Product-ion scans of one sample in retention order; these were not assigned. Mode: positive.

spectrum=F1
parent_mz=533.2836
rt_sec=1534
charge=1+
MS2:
- 241.195/2
- 134.062/4
- 133.059/4
- 121.094/3
- 120.089/63
- 119.084/100
- 107.082/3
- 105.065/3
- 92.059/4
- 91.054/10
- 85.028/3
- 84.051/9
- 83.051/3
- 81.032/4
- 69.034/9
- 55.055/2

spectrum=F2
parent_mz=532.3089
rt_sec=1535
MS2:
- 133.065/11
- 120.089/18
- 119.086/100
- 107.087/4
- 91.054/6
- 85.027/3
- 83.049/7
- 69.034/7

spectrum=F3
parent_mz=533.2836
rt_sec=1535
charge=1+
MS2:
- 224.151/6
- 212.108/2
- 173.093/4
- 146.107/3
- 135.081/5
- 134.069/11
- 133.065/15
- 129.048/4
- 121.094/8
- 120.089/41
- 119.086/100
- 112.046/3
- 111.042/5
- 106.070/4
- 103.038/4
- 92.054/2
- 91.054/3
- 81.033/7
- 78.041/3
- 77.040/5
- 69.035/9

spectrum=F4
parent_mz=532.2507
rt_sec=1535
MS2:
- 135.080/5
- 133.064/12
- 120.089/18
- 119.086/100
- 107.085/5
- 91.056/3
- 83.049/4

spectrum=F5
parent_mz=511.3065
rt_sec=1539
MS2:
- 374.207/47
- 320.188/32
- 297.212/33
- 293.189/47
- 279.171/40
- 253.167/53
- 251.175/45
- 246.079/43
- 241.160/60
- 212.121/34
- 211.151/40
- 206.074/82
- 202.087/49
- 201.167/43
- 200.067/35
- 197.134/33
- 187.145/34
- 185.097/34
- 181.058/66
- 176.067/34
- 171.087/32
- 164.034/86
- 161.132/40
- 157.095/39
- 157.064/41
- 147.114/36
- 133.099/49
- 133.066/60
- 130.075/44
- 126.017/76
- 121.099/44
- 121.027/46
- 109.101/100
- 107.050/56
- 100.035/37
- 96.043/52

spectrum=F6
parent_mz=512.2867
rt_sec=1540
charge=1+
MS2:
- 413.217/42
- 374.261/43
- 374.215/50
- 287.221/50
- 279.170/48
- 276.190/61
- 268.203/46
- 260.109/40
- 251.178/81
- 247.076/50
- 218.094/60
- 214.169/44
- 213.162/46
- 207.071/42
- 205.154/47
- 189.158/62
- 183.113/42
- 181.057/44
- 177.095/43
- 172.084/72
- 171.078/39
- 164.031/85
- 159.081/40
- 155.072/59
- 150.134/87
- 145.061/42
- 141.068/79
- 139.085/40
- 133.063/91
- 123.114/97
- 109.102/100
- 107.049/59
- 100.039/49
- 95.046/77
- 83.086/49
- 83.048/66

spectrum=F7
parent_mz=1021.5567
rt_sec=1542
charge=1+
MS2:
- 931.427/17
- 511.279/26
- 475.245/76
- 414.228/20
- 402.210/23
- 391.183/24
- 388.227/23
- 301.155/20
- 270.153/29
- 253.159/58
- 246.076/28
- 243.180/29
- 239.134/18
- 233.085/28
- 221.127/32
- 219.107/19
- 216.180/23
- 216.104/23
- 215.125/23
- 213.157/100
- 203.180/50
- 199.150/28
- 190.094/31
- 188.070/29
- 171.082/44
- 166.051/19
- 159.118/19
- 157.092/36
- 149.053/24
- 131.077/20
- 129.067/47
- 121.093/19
- 115.081/54
- 107.051/80
- 100.037/46
- 69.069/22

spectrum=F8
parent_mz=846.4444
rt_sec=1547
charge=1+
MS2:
- 798.803/9
- 662.335/4
- 626.216/3
- 622.648/2
- 280.231/4
- 135.075/19
- 135.001/3
- 133.060/6
- 129.049/10
- 126.053/5
- 119.084/100
- 107.085/30
- 69.042/8

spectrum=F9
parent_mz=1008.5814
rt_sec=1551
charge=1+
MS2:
- 461.279/72
- 445.257/25
- 443.233/29
- 423.171/34
- 420.215/43
- 403.209/26
- 386.249/28
- 359.217/33
- 305.189/36
- 303.174/50
- 299.201/23
- 295.206/28
- 294.196/39
- 281.186/25
- 277.194/39
- 268.174/39
- 264.168/24
- 256.208/24
- 255.180/28
- 253.191/95
- 251.172/24
- 222.101/48
- 213.163/82
- 211.146/39
- 211.109/36
- 202.086/35
- 193.099/71
- 182.089/38
- 164.070/100
- 140.068/28
- 139.081/37
- 129.069/48
- 122.057/50
- 115.037/23
- 81.073/55
- 57.068/25

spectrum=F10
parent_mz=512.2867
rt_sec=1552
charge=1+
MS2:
- 431.243/32
- 421.229/64
- 403.196/58
- 402.197/30
- 393.225/27
- 352.189/84
- 339.197/38
- 322.225/28
- 322.188/37
- 321.194/68
- 312.203/41
- 311.148/25
- 300.119/27
- 296.210/51
- 289.196/31
- 277.183/36
- 269.191/36
- 261.175/38
- 252.171/25
- 251.181/89
- 246.085/73
- 227.138/28
- 224.112/49
- 209.134/28
- 190.087/23
- 177.123/51
- 173.138/37
- 168.063/28
- 154.043/23
- 138.056/32
- 130.076/55
- 121.100/26
- 109.101/63
- 100.041/100
- 91.053/60
- 83.083/41

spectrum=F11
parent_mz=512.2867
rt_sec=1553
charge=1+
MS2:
- 434.229/16
- 421.214/12
- 420.218/16
- 410.204/11
- 392.220/14
- 387.190/17
- 385.195/12
- 353.190/27
- 352.197/19
- 346.185/23
- 336.205/14
- 327.170/12
- 296.162/11
- 295.161/18
- 293.195/25
- 280.183/21
- 269.187/18
- 264.099/14
- 257.159/25
- 252.095/13
- 251.184/13
- 247.140/11
- 247.107/16
- 203.174/11
- 177.123/14
- 161.132/12
- 154.044/24
- 142.047/17
- 138.066/32
- 126.017/23
- 123.115/13
- 112.054/17
- 109.100/31
- 109.029/21
- 100.040/100
- 55.050/13

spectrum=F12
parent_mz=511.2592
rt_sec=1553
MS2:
- 438.211/30
- 420.221/97
- 403.172/27
- 402.212/90
- 392.221/62
- 374.209/67
- 352.187/41
- 335.186/34
- 321.186/26
- 311.197/32
- 293.190/23
- 279.176/39
- 277.173/32
- 271.166/27
- 269.189/38
- 264.097/28
- 251.181/73
- 244.095/22
- 237.160/29
- 237.127/25
- 232.107/24
- 171.111/23
- 164.033/27
- 159.115/41
- 159.078/29
- 154.050/100
- 152.036/46
- 145.064/42
- 143.082/45
- 138.054/32
- 126.018/27
- 123.118/38
- 121.103/38
- 119.081/21
- 109.098/59
- 100.037/85

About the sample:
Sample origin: Nocardia sp.
MS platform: 6530A Q-TOF LC/MS
Preparation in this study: Bacterial extracts at 300 ng/uL, 2 uL injection, reverse phase C18 LC, positive electrospray ionization on an Agilent 6530A Q-TOF.
Strain: CC227C
Latitude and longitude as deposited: 26.59 N, 102.03 W
Data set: Mexican Actinobacterial Isolates
MassIVE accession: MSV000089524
